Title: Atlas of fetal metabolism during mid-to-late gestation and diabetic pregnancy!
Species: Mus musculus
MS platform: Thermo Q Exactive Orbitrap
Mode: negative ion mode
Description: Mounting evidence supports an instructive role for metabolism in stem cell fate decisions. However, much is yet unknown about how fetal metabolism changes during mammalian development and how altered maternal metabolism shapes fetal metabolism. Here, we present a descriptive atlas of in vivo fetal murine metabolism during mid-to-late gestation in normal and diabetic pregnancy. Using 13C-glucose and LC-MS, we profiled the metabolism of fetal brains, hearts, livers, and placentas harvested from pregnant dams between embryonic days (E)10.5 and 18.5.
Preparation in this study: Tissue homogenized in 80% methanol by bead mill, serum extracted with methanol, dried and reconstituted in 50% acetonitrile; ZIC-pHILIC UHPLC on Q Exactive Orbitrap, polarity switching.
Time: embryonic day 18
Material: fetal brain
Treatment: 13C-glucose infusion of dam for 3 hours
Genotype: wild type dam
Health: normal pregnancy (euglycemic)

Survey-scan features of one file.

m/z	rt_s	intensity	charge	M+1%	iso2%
141.0070	523	1.7e5	-	-	-
219.9764	523	1.7e5	-	-	-
182.9540	523	7.0e4	-	-	-
223.9923	523	6.6e4	-	-	-
179.9898	523	5.1e4	-	-	-
195.9675	523	4.6e4	-	-	-
539.1458	523	4.2e4	-	-	-
276.0820	523	3.9e4	-	-	-
281.0454	523	3.8e4	-	-	-
281.0803	523	2.9e4	-	-	-
118.9968	523	2.8e4	-	-	-
464.0029	523	2.7e4	-	-	-
269.0892	523	2.6e4	-	-	-
173.0801	523	1.8e4	-	-	-
103.0131	523	1.7e4	-	-	-
128.0698	523	1.5e4	-	-	-
986.1213	526	1.8e5	-	-	-
233.0762	526	1.5e5	-	-	-
139.9652	526	1.5e5	-	-	-
585.0490	526	1.3e5	-	-	-
140.0027	526	1.3e5	-	-	-
167.9954	526	9.8e4	-	-	-
726.0665	526	9.4e4	-	-	-
867.0832	526	7.0e4	-	-	-
260.0874	526	6.9e4	-	-	-
201.0500	526	6.2e4	-	-	-
140.0236	526	4.6e4	-	-	-
282.0262	526	3.3e4	-	-	-
302.9986	526	3.3e4	-	-	-
95.9596	526	2.4e4	-	-	-
159.0647	526	2.3e4	-	-	-
255.0549	526	2.3e4	-	-	-
605.1124	526	2.1e4	-	-	-
177.9657	526	2.0e4	-	-	-
102.0260	529	1.8e5	-	-	-
148.0225	529	1.4e5	-	-	-
351.0975	529	1.4e5	-	-	-
340.9954	529	1.1e5	-	-	-
139.9868	529	8.8e4	-	-	-
103.0293	529	8.4e4	-	-	-
303.0928	529	8.0e4	-	-	-
295.0795	529	7.7e4	-	-	-
139.9955	529	6.6e4	-	-	-
140.0009	529	6.4e4	-	-	-
180.0026	529	6.3e4	-	-	-
149.0258	529	5.0e4	-	-	-
160.0231	529	3.6e4	-	-	-
172.0234	529	3.6e4	-	-	-
488.0559	529	3.4e4	-	-	-
318.9758	529	2.3e4	-	-	-
317.1447	529	1.9e4	-	-	-
184.9527	529	1.7e4	-	-	-
774.1525	529	1.6e4	-	-	-
219.0604	532	1.8e5	-	-	-
217.9873	532	1.6e5	-	-	-
362.0773	532	1.6e5	-	-	-
407.1047	532	1.5e5	-	-	-
246.0716	532	1.1e5	-	-	-
140.0336	532	8.6e4	-	-	-
274.1394	532	4.5e4	-	-	-
161.0071	532	3.5e4	-	-	-
492.1156	532	2.4e4	-	-	-
400.9873	535	1.6e5	-	-	-
194.9952	535	1.3e5	-	-	-
520.0234	535	1.0e5	-	-	-
240.0168	535	7.8e4	-	-	-
182.9349	535	6.2e4	-	-	-
210.0320	535	4.0e4	-	-	-
231.0258	535	3.1e4	-	-	-
223.0542	535	2.8e4	-	-	-
259.9691	538	1.9e5	-	-	-
364.0630	538	1.8e5	-	-	-
203.0655	538	1.8e5	-	-	-
103.0019	538	1.4e5	-	-	-
163.0230	538	1.2e5	-	-	-
297.9536	538	1.2e5	-	-	-
476.9816	538	9.9e4	-	-	-
342.0549	538	9.5e4	-	-	-
281.9348	538	8.9e4	-	-	-
498.9644	538	8.2e4	-	-	-
400.0390	538	7.1e4	-	-	-
334.0757	538	5.8e4	-	-	-
336.0680	538	5.7e4	-	-	-
503.1585	538	4.9e4	-	-	-
287.9932	538	4.6e4	-	-	-
134.9859	538	4.1e4	-	-	-
260.1234	538	3.9e4	-	-	-
397.0771	541	1.9e5	-	-	-
387.1153	541	1.9e5	1	16	-
326.9869	541	1.5e5	-	-	-
291.0108	541	1.2e5	-	-	-
433.9399	541	1.1e5	-	-	-
96.9777	541	9.7e4	-	-	-
96.9935	541	8.7e4	-	-	-
252.0376	541	8.6e4	-	-	-
210.0061	541	7.8e4	-	-	-
261.0060	541	6.8e4	-	-	-
270.9846	541	6.8e4	-	-	-
440.0316	541	6.1e4	-	-	-
574.9580	541	6.0e4	-	-	-
